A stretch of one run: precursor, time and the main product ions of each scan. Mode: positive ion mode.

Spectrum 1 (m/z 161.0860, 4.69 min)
n ProductMz height
1 84.9612 100
2 97.9952 27
3 101.9875 15
4 102.9705 24
5 108.9590 21
6 111.0522 29
7 120.0547 19
8 125.9874 21
9 138.0213 50
10 143.9948 43
11 150.0816 33
12 152.0792 53
13 156.0323 22

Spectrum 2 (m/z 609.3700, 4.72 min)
n ProductMz height
1 103.0754 3
2 147.1003 4
3 187.1163 2
4 241.1591 2
5 279.9910 2
6 347.8956 3
7 387.8569 3
8 393.2622 3
9 419.8391 3
10 606.3624 6
11 606.8801 7
12 607.3562 4
13 607.3905 6
14 609.3633 100

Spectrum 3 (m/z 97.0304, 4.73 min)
n ProductMz height
1 78.9949 100

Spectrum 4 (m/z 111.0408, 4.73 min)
n ProductMz height
1 88.0248 100
2 97.0318 28
3 97.1122 3
4 99.0115 22

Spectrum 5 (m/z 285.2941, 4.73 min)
n ProductMz height
1 133.0714 7
2 177.1670 4
3 212.9340 11
4 228.2446 4
5 240.2312 63
6 241.0405 6
7 241.2329 17
8 243.9080 6
9 245.1339 9
10 248.9238 4
11 274.1719 3
12 276.9178 7
13 281.9258 5
14 285.2925 100

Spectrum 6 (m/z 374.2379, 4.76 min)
n ProductMz height
1 141.0918 5
2 160.9877 9
3 193.0186 6
4 214.2538 7
5 273.8547 8
6 286.8295 6
7 298.0063 5
8 303.1837 5
9 320.9787 9
10 342.8695 8
11 344.1656 5
12 352.2476 7
13 354.8861 8
14 374.2336 100

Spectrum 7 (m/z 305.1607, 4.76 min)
n ProductMz height
1 196.1106 9
2 207.1041 9
3 226.9097 9
4 237.8865 8
5 242.2500 14
6 245.0744 7
7 251.0811 6
8 261.0623 8
9 261.8557 9
10 270.0594 6
11 270.9232 7
12 276.9541 10
13 285.2437 10
14 305.1565 100

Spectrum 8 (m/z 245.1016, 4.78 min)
n ProductMz height
1 120.9223 56
2 126.0321 49
3 134.0177 23
4 155.9243 44
5 169.0727 74
6 187.1468 42
7 230.0916 32
8 231.9248 100

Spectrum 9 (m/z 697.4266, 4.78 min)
n ProductMz height
1 103.0798 67
2 146.0657 61
3 187.1077 59
4 313.1299 58
5 323.8543 65
6 363.8344 61
7 372.1785 65
8 418.9023 65
9 428.8401 100
10 438.1534 82
11 458.8353 64
12 488.8188 58
13 489.7865 60
14 642.5582 95

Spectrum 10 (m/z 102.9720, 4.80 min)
n ProductMz height
1 84.9601 100
2 85.0006 22
3 88.0235 39
4 90.9802 6
5 91.0574 4
6 94.9939 22
7 97.0290 54
8 102.9686 36

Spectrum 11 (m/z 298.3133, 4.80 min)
n ProductMz height
1 81.0749 25
2 196.9490 12
3 197.1694 15
4 216.8949 18
5 219.0575 7
6 225.8511 15
7 235.2236 18
8 243.8651 17
9 250.2539 14
10 252.9097 11
11 278.8945 9
12 280.2644 100
13 281.2702 23
14 289.9174 9

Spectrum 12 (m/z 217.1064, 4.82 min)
n ProductMz height
1 105.0318 5
2 157.0531 11
3 161.0724 8
4 173.9287 13
5 184.9593 13
6 197.1042 11
7 207.1345 14
8 217.1044 100

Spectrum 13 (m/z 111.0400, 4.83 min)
n ProductMz height
1 79.0193 22
2 81.5190 19
3 90.5272 65
4 98.5127 28
5 99.0116 3
6 99.5321 100
7 108.5353 25

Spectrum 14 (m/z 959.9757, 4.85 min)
n ProductMz height
1 129.1028 22
2 375.1777 21
3 417.2003 19
4 459.2015 22
5 462.7385 23
6 533.6577 18
7 674.2518 18
8 767.6698 24
9 778.2477 28
10 790.6929 17
11 843.9152 19
12 953.8539 18
13 957.8928 26
14 959.9690 100

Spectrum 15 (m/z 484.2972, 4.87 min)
n ProductMz height
1 103.0763 8
2 117.0923 9
3 133.0857 13
4 147.1002 9
5 148.1049 7
6 271.9219 11
7 274.8848 6
8 310.9145 11
9 368.8824 9
10 373.2172 7
11 446.8598 6
12 464.8768 10
13 481.2829 17
14 484.2945 100

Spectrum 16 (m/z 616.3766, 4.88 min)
n ProductMz height
1 103.0767 8
2 117.0908 4
3 133.0865 2
4 147.1025 3
5 165.0997 2
6 188.1052 2
7 304.1910 2
8 473.2816 2
9 549.3306 2
10 613.3667 7
11 613.8693 5
12 614.3891 4
13 614.8605 2
14 616.3730 100

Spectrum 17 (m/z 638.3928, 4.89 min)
n ProductMz height
1 86.0999 2
2 103.0743 6
3 117.0876 2
4 133.0839 2
5 147.1036 3
6 158.0929 2
7 161.1158 2
8 221.1410 3
9 223.1590 2
10 616.8943 2
11 635.3834 4
12 635.8958 4
13 636.4019 5
14 638.3835 100

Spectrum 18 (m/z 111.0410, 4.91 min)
n ProductMz height
1 74.9741 25
2 79.0184 87
3 88.0239 95
4 96.0125 50
5 97.0293 100
6 99.0144 58

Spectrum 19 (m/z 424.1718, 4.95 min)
n ProductMz height
1 252.1633 8
2 256.1562 4
3 270.1734 8
4 282.1763 10
5 288.1846 17
6 300.1862 18
7 318.1953 14
8 326.1987 2
9 344.2120 32
10 345.2130 5
11 362.2215 9
12 406.1567 16
13 407.1579 3
14 424.1678 100

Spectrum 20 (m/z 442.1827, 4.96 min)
n ProductMz height
1 270.1726 16
2 282.1739 13
3 288.1877 8
4 300.1880 11
5 318.1960 7
6 326.1991 8
7 342.1933 9
8 344.2117 18
9 362.2230 8
10 406.1579 21
11 424.1675 100
12 425.1716 19
13 426.1754 6
14 442.1777 75

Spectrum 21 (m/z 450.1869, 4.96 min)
n ProductMz height
1 163.0278 9
2 252.1633 12
3 270.1744 20
4 282.1742 13
5 288.1859 13
6 300.1847 26
7 318.1939 9
8 326.2021 7
9 344.2109 17
10 362.2162 6
11 370.2271 11
12 388.2386 38
13 389.2425 7
14 450.1848 100

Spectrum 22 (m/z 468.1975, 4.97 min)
n ProductMz height
1 252.1642 10
2 270.1742 13
3 282.1764 11
4 288.1853 20
5 300.1842 15
6 318.1942 9
7 344.2126 11
8 370.2264 7
9 388.2360 27
10 389.2406 8
11 450.1829 100
12 451.1846 25
13 452.1867 5
14 468.1945 63

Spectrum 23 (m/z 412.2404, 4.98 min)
n ProductMz height
1 150.1118 5
2 226.2168 100
3 227.2199 16
4 332.2793 64
5 333.2824 11

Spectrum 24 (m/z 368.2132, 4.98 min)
n ProductMz height
1 110.0713 28
2 157.0766 13
3 186.0443 100
4 211.9555 10
5 226.2240 22
6 281.1159 11
7 288.2587 27
8 289.2517 12
9 306.1946 11
10 321.1216 18
11 345.8940 12
12 360.8700 12
13 366.2758 70
14 368.2088 18

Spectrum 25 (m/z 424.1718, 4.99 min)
n ProductMz height
1 157.0937 39
2 270.1732 42
3 282.2202 31
4 300.1832 81
5 300.2163 34
6 318.1895 55
7 335.1989 32
8 344.2104 100
9 362.2234 42
10 363.2462 37
11 406.1554 52
12 410.0199 38
13 422.3068 100
14 422.6511 46

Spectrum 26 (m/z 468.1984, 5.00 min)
n ProductMz height
1 252.1638 10
2 270.1714 10
3 282.1766 15
4 288.1849 9
5 300.1852 9
6 318.1952 7
7 344.2102 7
8 362.2192 6
9 370.2250 10
10 388.2350 28
11 450.1837 100
12 451.1878 26
13 452.1823 6
14 468.1944 66

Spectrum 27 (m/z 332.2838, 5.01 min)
n ProductMz height
1 162.0431 17
2 202.0910 16
3 225.0939 19
4 226.2154 69
5 228.2131 16
6 265.2688 30
7 276.9102 24
8 282.2728 16
9 294.2767 100
10 295.2841 53
11 302.0676 16
12 312.2928 36
13 312.9307 24
14 313.2896 20

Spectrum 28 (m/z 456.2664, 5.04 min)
n ProductMz height
1 194.1409 6
2 226.2169 100
3 227.2203 19
4 376.3046 72
5 377.3097 17

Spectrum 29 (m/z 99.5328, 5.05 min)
n ProductMz height
1 79.0182 98
2 88.0222 100

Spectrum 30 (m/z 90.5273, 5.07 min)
n ProductMz height
1 79.0198 100
2 88.0242 98

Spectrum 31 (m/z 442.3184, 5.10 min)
n ProductMz height
1 103.0760 7
2 117.0943 5
3 133.0824 9
4 172.1091 6
5 181.0822 7
6 262.0343 5
7 284.0422 5
8 291.9144 5
9 340.3180 14
10 376.8590 8
11 390.8505 5
12 400.8640 6
13 405.2281 6
14 442.3119 100

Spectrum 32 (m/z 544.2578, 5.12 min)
n ProductMz height
1 133.0855 3
2 161.1169 4
3 226.2167 100
4 227.2196 11
5 282.1860 3
6 314.2646 3
7 368.8822 3
8 464.3585 60
9 465.3583 22
10 466.3658 4
11 498.4860 3
12 507.5043 5
13 540.9167 3
14 544.2527 21

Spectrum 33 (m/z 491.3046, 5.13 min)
n ProductMz height
1 104.0828 6
2 117.0942 9
3 180.1113 7
4 219.1598 6
5 253.0941 6
6 261.1668 6
7 263.8260 7
8 271.2544 8
9 360.8576 6
10 373.0704 7
11 391.7764 6
12 461.8307 7
13 489.2888 12
14 491.3055 100

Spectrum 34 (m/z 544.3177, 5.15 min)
n ProductMz height
1 147.1012 21
2 194.0658 17
3 226.2158 84
4 227.2180 28
5 322.3853 18
6 322.9791 18
7 339.4143 21
8 355.9817 18
9 390.8453 25
10 437.8707 20
11 464.3609 100
12 465.3563 43
13 505.1371 17
14 507.4930 19

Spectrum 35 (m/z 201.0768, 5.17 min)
n ProductMz height
1 167.9501 15
2 176.9857 10
3 184.9418 11
4 184.9630 3
5 184.9845 7
6 194.9905 12
7 201.0732 100

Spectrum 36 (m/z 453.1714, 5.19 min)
n ProductMz height
1 103.0727 5
2 195.1132 5
3 217.1293 6
4 220.1060 5
5 349.0250 5
6 350.9062 5
7 393.1752 5
8 402.8515 5
9 403.1508 6
10 425.4952 6
11 435.8465 5
12 437.1871 7
13 442.5012 6
14 453.1660 100

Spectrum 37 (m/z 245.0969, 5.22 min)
n ProductMz height
1 116.9875 10
2 135.0789 11
3 166.9211 18
4 185.0112 8
5 205.1414 12
6 206.1432 26
7 214.1467 100
8 214.2086 13
9 221.0154 10
10 223.1517 24
11 223.2440 11
12 227.0314 11
13 236.0820 15
14 245.0970 80

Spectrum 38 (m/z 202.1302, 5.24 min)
n ProductMz height
1 85.1014 28
2 97.0970 11
3 97.9883 26
4 109.1002 33
5 144.0347 89
6 160.0288 45
7 162.0210 39
8 162.0442 100
9 180.0551 88
10 183.9820 41
11 184.9706 70
12 193.1286 51
13 193.9531 50
14 202.1290 61

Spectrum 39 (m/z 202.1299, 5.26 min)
n ProductMz height
1 135.0835 61
2 146.9593 68
3 160.0289 62
4 174.9659 59
5 180.0558 64
6 184.1160 75
7 193.1251 100

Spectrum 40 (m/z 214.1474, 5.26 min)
n ProductMz height
1 112.9893 19
2 123.1172 19
3 161.0630 24
4 178.0414 18
5 183.0135 10
6 195.9774 13
7 202.1291 26
8 203.1079 10
9 205.1387 34
10 214.1448 100

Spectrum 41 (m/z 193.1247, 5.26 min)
n ProductMz height
1 93.0695 14
2 113.9828 19
3 124.0865 20
4 138.9793 10
5 156.9616 39
6 158.9680 7
7 162.0512 23
8 167.0683 26
9 174.9769 65
10 175.9689 25
11 176.9809 100
12 180.0393 25

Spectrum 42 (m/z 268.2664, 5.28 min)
n ProductMz height
1 170.9288 20
2 176.1807 6
3 185.1311 17
4 189.0321 12
5 196.9042 15
6 214.9177 15
7 233.1898 18
8 234.9515 42
9 236.0710 23
10 240.9514 15
11 249.2578 15
12 250.9351 14
13 252.0890 25
14 268.2636 100

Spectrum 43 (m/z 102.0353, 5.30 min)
n ProductMz height
1 79.0169 21
2 84.9610 100
3 88.0299 24
4 91.0278 15
5 97.0295 16

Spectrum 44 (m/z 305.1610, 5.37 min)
n ProductMz height
1 97.1027 10
2 252.8714 8
3 265.8969 8
4 267.9099 7
5 279.8979 7
6 288.9238 10
7 303.1375 5
8 303.1993 2
9 305.1580 100

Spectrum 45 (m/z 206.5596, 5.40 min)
n ProductMz height
1 95.0840 50
2 105.0365 100
3 109.0960 8
4 159.0881 45
5 170.9605 59
6 188.9658 29
7 195.0479 93
8 197.0130 72

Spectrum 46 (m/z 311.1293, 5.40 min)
n ProductMz height
1 142.9388 18
2 161.0606 8
3 169.0654 8
4 171.1260 8
5 195.9252 8
6 227.0685 19
7 233.0391 11
8 238.8600 10
9 268.2641 31
10 269.9151 10
11 272.8899 9
12 294.9183 7
13 301.9263 10
14 311.1265 100

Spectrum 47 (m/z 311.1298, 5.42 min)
n ProductMz height
1 109.1060 6
2 142.9334 7
3 194.9024 11
4 227.1873 9
5 246.9066 8
6 265.8813 8
7 268.2628 20
8 276.9482 6
9 291.1909 6
10 292.9176 7
11 293.9057 6
12 295.8969 6
13 309.0560 8
14 311.1274 100

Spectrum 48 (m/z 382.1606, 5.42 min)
n ProductMz height
1 172.9444 20
2 190.9539 48
3 305.1145 17
4 323.1220 18
5 341.1302 100
6 342.1272 23
7 344.8802 15
8 359.1447 99
9 363.1361 18
10 364.1473 20
11 367.9049 14
12 377.1584 28
13 380.2780 15
14 382.1570 24

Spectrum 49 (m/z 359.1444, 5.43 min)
n ProductMz height
1 136.9203 8
2 149.0630 4
3 154.9325 10
4 172.9434 10
5 190.9522 21
6 192.8793 4
7 208.9626 10
8 271.9201 4
9 282.8853 4
10 305.1093 4
11 323.1191 18
12 341.1317 100
13 342.1344 12
14 359.1428 88

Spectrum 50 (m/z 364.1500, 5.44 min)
n ProductMz height
1 172.9465 39
2 190.9533 100
3 201.0187 23
4 230.9304 39
5 244.1376 26
6 254.9012 21
7 279.9055 25
8 323.1129 23
9 341.1269 71
10 342.1398 26
11 344.1310 26
12 344.8895 33
13 354.6775 23
14 359.1385 64

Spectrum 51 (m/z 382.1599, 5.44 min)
n ProductMz height
1 85.1006 20
2 172.9493 34
3 190.9534 100
4 208.9632 33
5 270.2538 22
6 322.2746 22
7 323.1101 34
8 323.1478 22
9 341.1234 78
10 342.1366 31
11 359.1423 93
12 360.1435 39
13 377.1518 63
14 380.2889 20

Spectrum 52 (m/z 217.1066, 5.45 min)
n ProductMz height
1 98.9988 8
2 105.0343 3
3 124.0337 3
4 157.0864 8
5 174.9725 18
6 180.9458 9
7 198.9541 7
8 203.0624 5
9 217.1046 100

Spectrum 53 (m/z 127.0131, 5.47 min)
n ProductMz height
1 84.9615 92
2 107.9526 57
3 118.0071 100

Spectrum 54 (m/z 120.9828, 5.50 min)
n ProductMz height
1 84.9607 100
2 102.9709 98
3 120.9840 52

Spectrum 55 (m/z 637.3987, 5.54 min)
n ProductMz height
1 103.0737 20
2 279.1229 18
3 333.1684 19
4 363.0571 20
5 363.8748 19
6 430.7565 18
7 445.8081 19
8 556.2704 18
9 575.0315 20
10 604.9871 23
11 606.3759 22
12 629.9031 24
13 635.4284 20
14 637.3958 100

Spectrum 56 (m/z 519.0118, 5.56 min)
n ProductMz height
1 87.0806 33
2 103.0759 100
3 117.0898 62
4 147.1031 31
5 161.1193 47
6 259.1363 34
7 275.1249 50
8 336.9245 32
9 443.8140 32
10 484.1378 40
11 498.4947 75
12 503.3506 29
13 507.5005 60
14 507.9966 40

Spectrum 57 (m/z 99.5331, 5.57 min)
n ProductMz height
1 79.0268 14
2 88.0238 100
3 91.0275 16
4 97.0330 52

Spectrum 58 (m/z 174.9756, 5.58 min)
n ProductMz height
1 138.9369 50
2 156.9672 100
3 164.9622 57
4 173.0768 66

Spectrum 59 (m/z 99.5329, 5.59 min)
n ProductMz height
1 79.0179 100
2 88.0232 64
3 96.9336 23
4 96.9558 6
5 97.0311 83
6 98.0310 36

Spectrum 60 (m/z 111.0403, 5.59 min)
n ProductMz height
1 74.9767 73
2 79.0169 65
3 88.0245 100
4 91.0254 65
5 100.0270 88

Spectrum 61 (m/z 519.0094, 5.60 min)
n ProductMz height
1 184.0754 81
2 191.1311 23
3 201.1253 18
4 277.2060 24
5 293.9077 18
6 317.1331 23
7 407.7982 22
8 429.0117 18
9 433.4838 25
10 498.4891 26
11 507.4969 100
12 509.9939 17
13 516.6894 19
14 517.4808 18

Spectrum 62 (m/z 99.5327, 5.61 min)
n ProductMz height
1 79.0159 14
2 88.0239 100
3 97.0276 32

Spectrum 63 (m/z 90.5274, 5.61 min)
n ProductMz height
1 79.0187 100
2 88.0247 59
3 88.5228 48
4 89.0082 39

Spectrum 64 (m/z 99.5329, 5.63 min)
n ProductMz height
1 79.0223 17
2 80.9969 13
3 88.0241 100
4 97.0299 22

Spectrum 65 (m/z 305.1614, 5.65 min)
n ProductMz height
1 91.0545 70
2 92.0585 15
3 164.1133 12
4 212.2394 100
5 213.2411 29
6 240.8973 17
7 254.9286 12
8 259.1038 11
9 285.2763 10
10 285.3045 12
11 288.1971 10
12 289.1404 10
13 296.8727 16
14 298.3207 11

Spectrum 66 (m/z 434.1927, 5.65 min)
n ProductMz height
1 133.0896 29
2 227.1192 21
3 266.1776 24
4 274.9016 21
5 310.2101 43
6 311.2062 21
7 316.2138 48
8 317.2201 27
9 328.2166 90
10 338.2647 25
11 354.2277 26
12 372.2503 71
13 397.8289 21
14 434.1917 100

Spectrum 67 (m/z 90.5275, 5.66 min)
n ProductMz height
1 79.0165 33
2 81.5199 46
3 88.0263 100

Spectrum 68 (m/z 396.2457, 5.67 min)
n ProductMz height
1 106.0849 8
2 186.0435 100
3 203.9145 8
4 214.9230 7
5 247.8742 7
6 254.2469 62
7 255.2467 10
8 261.1386 7
9 271.9233 9
10 305.8894 7
11 316.2844 16
12 317.2878 11
13 352.8678 8
14 396.2402 70

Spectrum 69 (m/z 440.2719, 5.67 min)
n ProductMz height
1 150.1126 4
2 254.2480 100
3 255.2503 18
4 360.3110 51
5 361.3134 11
6 362.3138 4

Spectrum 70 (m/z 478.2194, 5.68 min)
n ProductMz height
1 280.1929 6
2 298.2040 11
3 310.2073 11
4 316.2149 14
5 317.2216 6
6 328.2169 17
7 346.2281 5
8 354.2325 5
9 372.2424 8
10 398.2554 6
11 399.2627 4
12 416.2675 21
13 417.2699 4
14 478.2158 100

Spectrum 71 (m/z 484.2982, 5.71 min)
n ProductMz height
1 194.1404 9
2 254.2478 100
3 255.2509 20
4 404.3358 75
5 405.3391 14
6 406.3432 2

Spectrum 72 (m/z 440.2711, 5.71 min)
n ProductMz height
1 150.1410 6
2 209.0558 5
3 254.2493 92
4 255.2520 32
5 271.3121 5
6 286.8030 6
7 352.8597 5
8 360.3085 100
9 360.3727 5
10 361.3148 25
11 362.2488 7
12 383.8164 9
13 410.8536 5
14 440.2751 7

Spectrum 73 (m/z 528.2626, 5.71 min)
n ProductMz height
1 211.0504 5
2 227.1274 3
3 254.2470 63
4 255.2543 10
5 371.2070 4
6 376.3105 4
7 408.3118 7
8 448.3095 4
9 448.3615 39
10 449.3739 6
11 523.2153 4
12 525.3102 6
13 526.2385 9
14 528.2578 100

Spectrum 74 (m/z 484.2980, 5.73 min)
n ProductMz height
1 194.1396 12
2 202.9485 3
3 254.2484 100
4 255.2501 19
5 256.2510 5
6 305.8220 4
7 331.1948 3
8 342.1225 3
9 396.7132 3
10 404.3365 79
11 405.3405 33
12 406.3329 3
13 438.1708 3
14 482.2508 3

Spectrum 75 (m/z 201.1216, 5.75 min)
n ProductMz height
1 113.9639 21
2 134.9438 37
3 155.9189 32
4 160.0332 19
5 164.9259 27
6 173.8051 8
7 175.0409 9
8 175.1644 5
9 178.0310 40
10 179.0905 5
11 181.1076 22
12 183.1749 35
13 190.1209 29
14 196.0521 100

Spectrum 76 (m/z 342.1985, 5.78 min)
n ProductMz height
1 95.0879 5
2 252.1621 10
3 266.0902 4
4 270.1744 8
5 288.1852 25
6 289.1839 4
7 298.1757 5
8 306.1927 10
9 306.8689 4
10 307.1897 5
11 324.1819 27
12 324.6859 4
13 325.1867 9
14 342.1962 100

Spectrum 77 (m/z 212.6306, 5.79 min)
n ProductMz height
1 95.0852 23
2 110.9771 25
3 111.1141 25
4 142.0185 58
5 152.9877 30
6 160.0295 77
7 165.0210 30
8 172.1025 36
9 178.0383 43
10 184.9389 24
11 192.1110 37
12 193.9587 32
13 196.0473 100
14 201.0521 23

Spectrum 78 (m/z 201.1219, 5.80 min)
n ProductMz height
1 135.0072 13
2 173.0275 15
3 173.9311 58
4 178.0390 78
5 181.1082 100
6 184.9782 71
7 189.0968 61
8 194.0305 48
9 196.0502 56

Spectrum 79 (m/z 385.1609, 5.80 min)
n ProductMz height
1 223.1353 7
2 243.1599 7
3 261.1723 26
4 269.1803 14
5 279.1889 9
6 287.1896 47
7 305.1985 31
8 306.2017 7
9 323.2148 7
10 349.1315 12
11 367.1465 96
12 368.1490 12
13 369.1435 7
14 385.1570 100

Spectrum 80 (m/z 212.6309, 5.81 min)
n ProductMz height
1 100.1388 4
2 136.9460 40
3 140.9338 32
4 163.0619 35
5 184.9393 45
6 193.9835 37
7 195.1254 9
8 196.0485 100

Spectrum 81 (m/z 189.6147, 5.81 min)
n ProductMz height
1 110.1007 10
2 134.9394 35
3 152.9532 54
4 170.9616 100
5 173.0665 33

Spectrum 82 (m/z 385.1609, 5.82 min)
n ProductMz height
1 225.1516 4
2 241.1475 3
3 243.1657 6
4 261.1697 7
5 279.1795 5
6 287.1878 27
7 288.1893 7
8 305.2011 23
9 306.2047 3
10 349.1360 12
11 367.1454 77
12 368.1496 12
13 369.1393 5
14 385.1569 100

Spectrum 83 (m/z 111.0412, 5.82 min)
n ProductMz height
1 90.5272 100
2 92.1325 11
3 99.5326 56
4 100.0363 38
5 108.5379 52

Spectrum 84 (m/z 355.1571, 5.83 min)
n ProductMz height
1 142.9418 22
2 243.8652 10
3 252.0781 15
4 255.9229 11
5 282.2750 20
6 283.2925 11
7 302.8711 10
8 309.9108 10
9 327.2013 8
10 328.0731 8
11 335.9110 8
12 338.8765 9
13 353.2213 10
14 355.1542 100

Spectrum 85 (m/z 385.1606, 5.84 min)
n ProductMz height
1 223.1371 15
2 225.1528 8
3 241.1504 12
4 243.1629 13
5 259.1606 12
6 261.1730 21
7 269.1775 6
8 279.1847 7
9 287.1926 31
10 305.2010 17
11 349.1342 22
12 365.2330 7
13 367.1469 100
14 385.1569 63

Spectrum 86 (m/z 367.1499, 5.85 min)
n ProductMz height
1 182.9816 14
2 225.1554 28
3 241.1410 15
4 261.1733 20
5 262.1786 16
6 277.1652 15
7 279.1787 23
8 285.1769 22
9 287.1884 100
10 287.8338 16
11 305.1994 42
12 335.8660 13
13 352.7896 13
14 367.1467 83

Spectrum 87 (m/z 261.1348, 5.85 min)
n ProductMz height
1 167.0706 3
2 167.0915 3
3 195.9117 3
4 210.1776 1
5 219.1576 9
6 228.1612 10
7 228.2243 2
8 228.2775 3
9 237.1672 3
10 239.9302 1
11 242.9410 3
12 247.9206 3
13 248.9375 2
14 261.1324 100

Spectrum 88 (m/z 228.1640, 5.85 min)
n ProductMz height
1 135.0818 25
2 149.0913 21
3 185.0350 38
4 195.1981 22
5 210.1590 26
6 211.9857 21
7 219.1555 56
8 228.1615 100

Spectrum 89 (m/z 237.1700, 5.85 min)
n ProductMz height
1 91.0524 28
2 166.0909 19
3 174.9029 24
4 182.9408 63
5 189.0508 52
6 219.0576 20
7 219.1513 36
8 220.1330 28
9 220.9431 22
10 228.1681 63
11 229.2426 36
12 237.1703 100

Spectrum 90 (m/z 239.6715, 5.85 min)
n ProductMz height
1 134.0929 19
2 194.9034 23
3 195.1382 18
4 203.0227 15
5 203.9131 21
6 209.9525 26
7 219.1566 100
8 220.1627 23
9 226.1074 16
10 226.9333 21
11 228.1580 83
12 231.9314 25
13 233.0481 9
14 237.1688 47

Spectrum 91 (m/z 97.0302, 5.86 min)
n ProductMz height
1 97.0100 100

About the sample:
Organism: Homo sapiens
MS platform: maXis
Material: facial skin swab
Method: C18 reverse phase, ESI positive, maXis
Extract: ethanol-water 1:1
Clinical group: healthy
Study: Shiseido skin samples
